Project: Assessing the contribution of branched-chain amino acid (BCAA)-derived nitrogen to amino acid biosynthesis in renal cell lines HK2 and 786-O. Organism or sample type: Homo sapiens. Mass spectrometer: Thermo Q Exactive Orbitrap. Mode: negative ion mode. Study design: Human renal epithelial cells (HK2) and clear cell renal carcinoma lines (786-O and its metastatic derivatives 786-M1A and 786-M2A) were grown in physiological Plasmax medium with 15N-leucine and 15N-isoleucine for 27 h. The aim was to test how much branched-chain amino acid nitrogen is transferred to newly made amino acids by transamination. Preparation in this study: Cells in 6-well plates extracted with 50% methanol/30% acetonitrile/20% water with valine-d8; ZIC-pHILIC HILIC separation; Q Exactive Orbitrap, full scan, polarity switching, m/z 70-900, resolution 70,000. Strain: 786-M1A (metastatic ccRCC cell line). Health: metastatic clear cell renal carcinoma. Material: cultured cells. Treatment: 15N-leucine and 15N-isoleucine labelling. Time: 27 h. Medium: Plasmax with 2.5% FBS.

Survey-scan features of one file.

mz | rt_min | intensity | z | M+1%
599.357 | 1.46 | 2.7e5 | 1 | 52
699.494 | 1.46 | 2.3e5 | 1 | 57
653.404 | 1.46 | 2.2e5 | 1 | 44
284.222 | 1.46 | 1.8e5 | - | -
141.923 | 1.46 | 1.7e5 | - | -
379.154 | 1.46 | 1.3e5 | - | -
420.145 | 1.46 | 1.2e5 | - | -
287.105 | 1.46 | 1.2e5 | - | -
447.063 | 1.46 | 1.2e5 | 1 | 43
363.159 | 1.46 | 1.1e5 | - | -
271.227 | 1.46 | 1.1e5 | - | -
457.207 | 1.46 | 1.1e5 | - | -
495.259 | 1.46 | 1.1e5 | - | -
273.133 | 1.46 | 1.1e5 | - | -
305.175 | 1.46 | 1.1e5 | - | -
253.216 | 1.46 | 9.2e4 | - | -
285.133 | 1.46 | 8.9e4 | - | -
235.121 | 1.46 | 8.8e4 | - | -
730.537 | 1.46 | 8.8e4 | - | -
291.078 | 1.46 | 8.7e4 | - | -
521.310 | 1.46 | 7.5e4 | - | -
703.404 | 1.46 | 7.2e4 | - | -
291.199 | 1.46 | 7.0e4 | - | -
697.479 | 1.46 | 6.9e4 | - | -
367.284 | 1.46 | 6.1e4 | - | -
373.164 | 1.46 | 5.8e4 | - | -
317.123 | 1.46 | 5.6e4 | - | -
418.129 | 1.46 | 5.5e4 | - | -
303.232 | 1.46 | 5.4e4 | - | -
672.497 | 1.46 | 5.1e4 | - | -
199.170 | 1.48 | 5.5e5 | 1 | 14
125.900 | 1.48 | 5.3e5 | - | -
365.138 | 1.48 | 3.8e5 | 1 | 23
349.144 | 1.48 | 3.4e5 | 1 | 23
277.180 | 1.48 | 3.4e5 | 1 | 17
744.551 | 1.48 | 3.2e5 | 1 | 41
673.479 | 1.48 | 2.5e5 | 1 | 42
307.154 | 1.48 | 2.3e5 | - | -
134.864 | 1.48 | 2.2e5 | - | -
671.463 | 1.48 | 2.1e5 | 1 | 42
357.148 | 1.48 | 1.9e5 | 1 | 26
295.154 | 1.48 | 1.9e5 | - | -
373.044 | 1.48 | 1.8e5 | 1 | 27
279.160 | 1.48 | 1.8e5 | - | -
236.105 | 1.48 | 1.6e5 | - | -
402.133 | 1.48 | 1.6e5 | - | -
239.128 | 1.48 | 1.4e5 | - | -
244.137 | 1.48 | 1.4e5 | - | -
295.133 | 1.48 | 1.3e5 | - | -
374.138 | 1.48 | 1.2e5 | - | -
219.163 | 1.48 | 1.0e5 | - | -
577.355 | 1.48 | 9.9e4 | - | -
195.138 | 1.48 | 9.6e4 | - | -
136.863 | 1.48 | 9.2e4 | - | -
257.139 | 1.48 | 9.0e4 | - | -
298.071 | 1.48 | 8.2e4 | - | -
311.149 | 1.48 | 6.5e4 | - | -
221.800 | 1.48 | 6.0e4 | - | -
197.154 | 1.48 | 5.6e4 | - | -
225.795 | 1.48 | 5.2e4 | - | -
325.165 | 1.50 | 2.3e5 | - | -
645.448 | 1.50 | 1.8e5 | 1 | 44
524.298 | 1.50 | 1.5e5 | 1 | 43
341.160 | 1.50 | 1.2e5 | - | -
261.133 | 1.50 | 9.8e4 | - | -
255.123 | 1.50 | 8.9e4 | - | -
467.264 | 1.50 | 7.9e4 | - | -
315.253 | 1.50 | 7.4e4 | - | -
323.149 | 1.50 | 7.3e4 | - | -
271.118 | 1.50 | 7.1e4 | - | -
195.069 | 1.50 | 6.5e4 | - | -
353.316 | 1.50 | 6.3e4 | - | -
283.118 | 1.50 | 6.0e4 | - | -
265.180 | 1.50 | 5.8e4 | - | -
267.159 | 1.50 | 5.7e4 | - | -
231.174 | 1.50 | 5.5e4 | - | -
253.144 | 1.53 | 6.9e5 | 1 | 15
554.288 | 1.53 | 6.3e5 | 1 | 27
423.238 | 1.53 | 3.1e5 | 1 | 25
530.288 | 1.53 | 2.6e5 | 1 | 29
556.303 | 1.53 | 2.5e5 | 1 | 29
421.239 | 1.53 | 2.1e5 | - | -
429.079 | 1.53 | 1.8e5 | 1 | 36
209.154 | 1.53 | 1.7e5 | - | -
240.058 | 1.53 | 1.7e5 | - | -
223.133 | 1.53 | 1.7e5 | - | -
417.225 | 1.53 | 1.6e5 | - | -
372.159 | 1.53 | 1.5e5 | - | -
359.164 | 1.53 | 1.4e5 | - | -
597.303 | 1.53 | 1.4e5 | - | -
599.320 | 1.53 | 1.3e5 | - | -
415.232 | 1.53 | 1.3e5 | - | -
207.138 | 1.53 | 1.3e5 | - | -
282.097 | 1.53 | 1.3e5 | - | -
241.056 | 1.53 | 1.2e5 | - | -
558.319 | 1.53 | 1.2e5 | - | -
616.470 | 1.53 | 9.7e4 | - | -
324.290 | 1.53 | 7.1e4 | - | -
245.139 | 1.53 | 7.1e4 | - | -
327.180 | 1.53 | 6.8e4 | - | -
225.149 | 1.53 | 6.5e4 | - | -
291.042 | 1.53 | 6.2e4 | - | -
224.027 | 1.53 | 5.5e4 | - | -
443.227 | 1.55 | 7.2e5 | 1 | 29
425.217 | 1.55 | 5.6e5 | 1 | 30
506.287 | 1.55 | 4.7e5 | 1 | 37
221.154 | 1.55 | 4.3e5 | 1 | 15
409.222 | 1.55 | 3.2e5 | 1 | 26
459.223 | 1.55 | 2.9e5 | 1 | 27
633.374 | 1.55 | 2.5e5 | 1 | 47
735.528 | 1.55 | 2.2e5 | 1 | 60
526.256 | 1.55 | 2.2e5 | - | -
528.306 | 1.55 | 1.8e5 | 1 | 32
211.133 | 1.55 | 1.7e5 | - | -
307.165 | 1.55 | 1.5e5 | - | -
207.087 | 1.55 | 1.0e5 | - | -
263.164 | 1.55 | 9.9e4 | - | -
98.813 | 1.55 | 9.5e4 | - | -
330.170 | 1.55 | 7.6e4 | - | -
710.424 | 1.55 | 7.2e4 | - | -
381.191 | 1.55 | 6.8e4 | - | -
289.144 | 1.55 | 6.8e4 | - | -
488.212 | 1.55 | 6.7e4 | - | -
151.076 | 1.55 | 6.5e4 | - | -
183.138 | 1.55 | 5.1e4 | - | -
524.277 | 1.57 | 7.9e5 | 1 | 29
125.900 | 1.57 | 4.6e5 | - | -
526.292 | 1.57 | 4.1e5 | 1 | 33
249.031 | 1.57 | 3.1e5 | 1 | 18
464.313 | 1.57 | 2.9e5 | 1 | 31
127.897 | 1.57 | 2.3e5 | - | -
235.133 | 1.57 | 2.1e5 | - | -
447.214 | 1.57 | 1.9e5 | 1 | 35
291.159 | 1.57 | 1.3e5 | - | -
429.213 | 1.57 | 1.3e5 | - | -
299.025 | 1.57 | 1.1e5 | - | -
413.217 | 1.57 | 1.0e5 | - | -
530.323 | 1.57 | 8.6e4 | - | -
478.256 | 1.57 | 8.5e4 | - | -
429.249 | 1.57 | 8.2e4 | - | -
610.335 | 1.57 | 7.7e4 | - | -
111.008 | 1.57 | 7.6e4 | - | -
463.209 | 1.57 | 7.5e4 | - | -
451.150 | 1.57 | 7.2e4 | - | -
224.056 | 1.57 | 6.1e4 | - | -
565.348 | 1.57 | 5.6e4 | - | -
499.217 | 1.57 | 5.6e4 | - | -
386.181 | 1.57 | 5.2e4 | - | -
478.292 | 1.59 | 6.4e5 | 1 | 24
480.308 | 1.59 | 3.3e5 | 1 | 29
114.936 | 1.59 | 2.8e5 | - | -
143.915 | 1.59 | 2.2e5 | - | -
462.298 | 1.59 | 2.0e5 | 1 | 21
502.294 | 1.59 | 1.9e5 | 1 | 31
498.261 | 1.59 | 1.5e5 | - | -
568.361 | 1.59 | 1.1e5 | - | -
373.141 | 1.59 | 1.1e5 | - | -
247.169 | 1.59 | 1.1e5 | - | -
247.081 | 1.59 | 8.8e4 | - | -
441.212 | 1.59 | 8.5e4 | - | -
566.347 | 1.59 | 7.9e4 | - | -
456.223 | 1.59 | 6.7e4 | - | -
582.340 | 1.61 | 3.9e5 | 1 | 31
329.160 | 1.61 | 2.8e5 | - | -
490.228 | 1.61 | 2.4e5 | - | -
506.222 | 1.61 | 1.5e5 | - | -
238.108 | 1.61 | 1.3e5 | - | -
275.113 | 1.61 | 9.9e4 | - | -
369.191 | 1.61 | 7.9e4 | - | -
149.009 | 1.61 | 7.7e4 | - | -
476.277 | 1.61 | 6.5e4 | - | -
317.160 | 1.61 | 6.2e4 | - | -
193.086 | 1.61 | 6.0e4 | - | -
211.060 | 1.61 | 5.5e4 | - | -
138.019 | 1.63 | 6.6e5 | - | -
129.092 | 1.63 | 5.0e5 | - | -
556.324 | 1.63 | 4.4e5 | 1 | 31
436.282 | 1.63 | 3.0e5 | 1 | 28
584.356 | 1.63 | 2.3e5 | 1 | 35
494.324 | 1.63 | 1.5e5 | 1 | 29
540.329 | 1.63 | 1.5e5 | - | -
242.175 | 1.63 | 1.5e5 | - | -
239.092 | 1.63 | 1.4e5 | - | -
116.934 | 1.63 | 1.3e5 | - | -
526.313 | 1.63 | 1.3e5 | - | -
452.277 | 1.63 | 1.2e5 | - | -
375.157 | 1.63 | 1.2e5 | - | -
167.037 | 1.63 | 1.2e5 | - | -
337.905 | 1.63 | 7.2e4 | - | -
450.261 | 1.63 | 6.8e4 | - | -
167.071 | 1.63 | 6.3e4 | - | -
151.112 | 1.63 | 6.2e4 | - | -
191.128 | 1.63 | 5.5e4 | - | -
229.107 | 1.63 | 5.3e4 | - | -
285.125 | 1.65 | 3.2e5 | - | -
402.176 | 1.65 | 2.9e5 | 1 | 21
554.309 | 1.65 | 9.9e4 | - | -
460.244 | 1.65 | 8.8e4 | - | -
209.012 | 1.65 | 7.5e4 | - | -
237.113 | 1.65 | 6.7e4 | - | -
195.102 | 1.65 | 6.2e4 | - | -
185.118 | 1.65 | 5.5e4 | - | -
491.164 | 1.65 | 5.3e4 | - | -
188.074 | 1.67 | 2.6e5 | - | -
245.096 | 1.67 | 2.5e5 | - | -
475.169 | 1.67 | 1.9e5 | 1 | 28
171.102 | 1.67 | 1.8e5 | - | -
353.160 | 1.67 | 1.6e5 | - | -
355.175 | 1.67 | 8.6e4 | - | -
328.154 | 1.67 | 6.5e4 | - | -
199.097 | 1.67 | 6.2e4 | - | -
96.984 | 1.67 | 5.2e4 | - | -
387.165 | 1.70 | 5.2e5 | - | -
403.160 | 1.70 | 2.7e5 | - | -
227.092 | 1.70 | 1.5e5 | - | -
262.144 | 1.70 | 1.4e5 | - | -
297.169 | 1.70 | 1.3e5 | - | -
227.128 | 1.72 | 3.2e5 | - | -
215.092 | 1.72 | 1.7e5 | - | -
385.149 | 1.72 | 1.5e5 | - | -
201.076 | 1.72 | 1.1e5 | - | -
154.063 | 1.72 | 1.0e5 | - | -
316.139 | 1.72 | 9.4e4 | - | -
197.081 | 1.72 | 8.9e4 | - | -
142.050 | 1.72 | 7.7e4 | - | -
257.102 | 1.72 | 7.0e4 | - | -
206.046 | 1.72 | 6.2e4 | - | -
201.112 | 1.72 | 5.8e4 | - | -
160.043 | 1.74 | 6.5e5 | - | -
595.327 | 1.74 | 5.0e5 | - | -
103.040 | 1.74 | 4.1e5 | - | -
523.269 | 1.74 | 3.6e5 | - | -
345.154 | 1.74 | 3.6e5 | - | -
138.086 | 1.74 | 3.0e5 | - | -
188.092 | 1.74 | 2.7e5 | - | -
203.104 | 1.74 | 2.5e5 | - | -
366.164 | 1.74 | 2.5e5 | - | -
170.082 | 1.74 | 2.2e5 | - | -
211.097 | 1.74 | 1.2e5 | - | -
187.097 | 1.74 | 1.2e5 | - | -
199.060 | 1.74 | 1.2e5 | - | -
226.108 | 1.74 | 1.1e5 | - | -
241.144 | 1.74 | 1.1e5 | - | -
272.014 | 1.74 | 5.5e4 | - | -
205.063 | 1.76 | 7.2e5 | 1 | 13
153.071 | 1.76 | 4.2e5 | - | -
283.007 | 1.76 | 3.4e5 | - | -
390.157 | 1.76 | 2.3e5 | - | -
267.064 | 1.76 | 2.3e5 | - | -
244.118 | 1.76 | 2.2e5 | - | -
203.049 | 1.76 | 2.1e5 | - | -
189.076 | 1.76 | 2.0e5 | - | -
140.071 | 1.76 | 1.8e5 | - | -
245.056 | 1.76 | 1.8e5 | - | -
156.066 | 1.76 | 1.7e5 | - | -
181.069 | 1.76 | 1.6e5 | - | -
136.070 | 1.76 | 1.3e5 | - | -
240.123 | 1.76 | 1.1e5 | - | -
311.027 | 1.76 | 1.1e5 | - | -
239.039 | 1.76 | 8.3e4 | - | -
268.059 | 1.78 | 6.2e5 | - | -
176.038 | 1.78 | 4.7e5 | - | -
128.035 | 1.78 | 1.9e5 | - | -
435.023 | 1.78 | 1.4e5 | - | -
246.077 | 1.78 | 1.2e5 | - | -
255.086 | 1.78 | 1.2e5 | - | -
351.020 | 1.78 | 1.1e5 | - | -
223.074 | 1.78 | 1.0e5 | - | -
173.045 | 1.78 | 9.8e4 | - | -
279.069 | 1.78 | 9.6e4 | - | -
157.050 | 1.78 | 9.4e4 | - | -
187.060 | 1.78 | 8.9e4 | - | -
310.129 | 1.78 | 8.0e4 | - | -
356.040 | 1.78 | 6.8e4 | - | -
84.009 | 1.80 | 5.4e5 | - | -
165.018 | 1.80 | 4.3e5 | - | -
76.970 | 1.80 | 2.0e5 | - | -
88.040 | 1.80 | 1.2e5 | - | -
219.100 | 1.80 | 1.2e5 | - | -
243.086 | 1.80 | 7.3e4 | - | -
401.186 | 1.80 | 6.2e4 | - | -
144.975 | 1.82 | 3.4e5 | - | -
146.082 | 1.82 | 2.1e5 | - | -
159.065 | 1.82 | 1.6e5 | - | -
298.028 | 1.82 | 1.5e5 | - | -
355.064 | 1.82 | 1.2e5 | - | -
614.353 | 1.82 | 1.0e5 | - | -
254.079 | 1.82 | 9.2e4 | - | -
318.028 | 1.82 | 8.4e4 | - | -
424.174 | 1.82 | 8.4e4 | - | -
98.967 | 1.82 | 5.9e4 | - | -
105.960 | 1.82 | 5.8e4 | - | -
146.027 | 1.82 | 5.4e4 | - | -
125.900 | 1.84 | 3.6e5 | - | -
392.068 | 1.84 | 2.7e5 | 1 | 16
178.815 | 1.84 | 2.7e5 | - | -
205.831 | 1.84 | 2.2e5 | - | -
203.834 | 1.84 | 1.8e5 | - | -
300.026 | 1.84 | 1.8e5 | - | -
176.817 | 1.84 | 1.7e5 | - | -
322.076 | 1.84 | 1.6e5 | - | -
147.029 | 1.84 | 1.5e5 | - | -
240.084 | 1.84 | 1.4e5 | - | -
180.812 | 1.84 | 1.2e5 | - | -
303.080 | 1.84 | 9.0e4 | - | -
92.021 | 1.84 | 8.4e4 | - | -
114.901 | 1.84 | 6.3e4 | - | -
220.766 | 1.84 | 5.4e4 | - | -
105.936 | 1.87 | 8.2e5 | - | -
107.934 | 1.87 | 3.8e5 | - | -
102.056 | 1.87 | 3.2e5 | - | -
80.917 | 1.87 | 2.3e5 | - | -
222.914 | 1.87 | 1.0e5 | - | -
224.762 | 1.87 | 8.0e4 | - | -
194.048 | 1.87 | 7.5e4 | - | -
160.848 | 1.87 | 6.9e4 | - | -
170.996 | 1.89 | 7.7e5 | 1 | 5
78.919 | 1.89 | 1.9e5 | - | -
156.942 | 1.89 | 1.8e5 | - | -
141.923 | 1.89 | 1.3e5 | - | -
161.045 | 1.89 | 9.2e4 | - | -
155.946 | 1.89 | 7.2e4 | - | -
96.984 | 1.89 | 6.4e4 | - | -
116.035 | 1.89 | 6.4e4 | - | -
118.918 | 1.89 | 6.0e4 | - | -
127.040 | 1.89 | 5.3e4 | - | -
164.035 | 1.91 | 3.7e5 | - | -
95.980 | 1.91 | 3.6e5 | - | -
125.900 | 1.91 | 2.7e5 | - | -
76.970 | 1.91 | 2.6e5 | - | -
195.905 | 1.91 | 2.1e5 | - | -
235.953 | 1.91 | 1.8e5 | - | -
242.102 | 1.91 | 1.2e5 | - | -
198.954 | 1.91 | 8.9e4 | - | -
192.911 | 1.91 | 8.1e4 | - | -
394.850 | 1.91 | 8.0e4 | - | -
232.924 | 1.93 | 5.1e5 | - | -
174.954 | 1.93 | 2.5e5 | - | -
130.050 | 1.93 | 1.2e5 | - | -
117.928 | 1.93 | 1.2e5 | - | -
233.923 | 1.93 | 1.0e5 | - | -
328.878 | 1.93 | 9.0e4 | - | -
234.921 | 1.93 | 5.1e4 | - | -
170.996 | 1.95 | 7.2e5 | 1 | 5
154.947 | 1.95 | 6.7e5 | - | -
173.957 | 1.95 | 3.5e5 | 1 | 18
99.925 | 1.95 | 1.4e5 | - | -
140.919 | 1.95 | 1.4e5 | - | -
154.036 | 1.95 | 1.4e5 | - | -
142.917 | 1.95 | 1.3e5 | - | -
262.906 | 1.95 | 8.6e4 | - | -
190.071 | 1.95 | 5.1e4 | - | -
141.923 | 1.98 | 2.0e5 | - | -
78.919 | 1.98 | 1.8e5 | - | -
198.860 | 1.98 | 6.0e4 | - | -
93.019 | 1.98 | 5.6e4 | - | -
254.881 | 2.00 | 9.2e4 | - | -
126.905 | 2.00 | 7.3e4 | - | -
305.081 | 2.00 | 6.0e4 | - | -
172.991 | 2.02 | 1.6e5 | - | -
138.086 | 2.02 | 6.2e4 | - | -
196.902 | 2.02 | 6.0e4 | - | -
75.015 | 2.02 | 5.4e4 | - | -
187.006 | 2.02 | 5.1e4 | - | -
103.999 | 2.04 | 5.1e5 | - | -
188.938 | 2.04 | 2.3e5 | - | -
132.923 | 2.04 | 2.0e5 | - | -
100.946 | 2.04 | 7.1e4 | - | -
75.014 | 2.04 | 6.7e4 | - | -
223.074 | 2.04 | 6.6e4 | - | -
100.040 | 2.04 | 5.4e4 | - | -
210.900 | 2.04 | 5.3e4 | - | -
98.949 | 2.06 | 1.7e5 | - | -
120.045 | 2.06 | 9.6e4 | - | -
213.963 | 2.06 | 9.1e4 | - | -
213.055 | 2.06 | 5.2e4 | - | -
353.048 | 2.08 | 3.6e5 | 1 | 23
367.171 | 2.08 | 1.7e5 | - | -
160.061 | 2.08 | 1.5e5 | - | -
351.020 | 2.08 | 7.6e4 | - | -
133.087 | 2.08 | 6.0e4 | - | -
93.017 | 2.08 | 5.7e4 | - | -
184.078 | 2.10 | 1.6e5 | - | -
107.050 | 2.10 | 1.3e5 | - | -
104.987 | 2.10 | 7.4e4 | - | -
183.113 | 2.10 | 6.5e4 | - | -
219.170 | 2.12 | 1.6e5 | - | -
75.015 | 2.12 | 7.2e4 | - | -
456.984 | 2.12 | 6.2e4 | - | -
183.102 | 2.12 | 6.1e4 | - | -
280.980 | 2.12 | 5.7e4 | - | -
206.067 | 2.12 | 5.3e4 | - | -
183.014 | 2.12 | 5.3e4 | - | -
105.055 | 2.12 | 5.2e4 | - | -
108.996 | 2.15 | 3.4e5 | - | -
115.920 | 2.15 | 1.7e5 | - | -
80.012 | 2.17 | 1.9e5 | - | -
186.973 | 2.17 | 9.8e4 | - | -
138.019 | 2.19 | 6.7e5 | - | -
103.999 | 2.19 | 4.9e5 | - | -
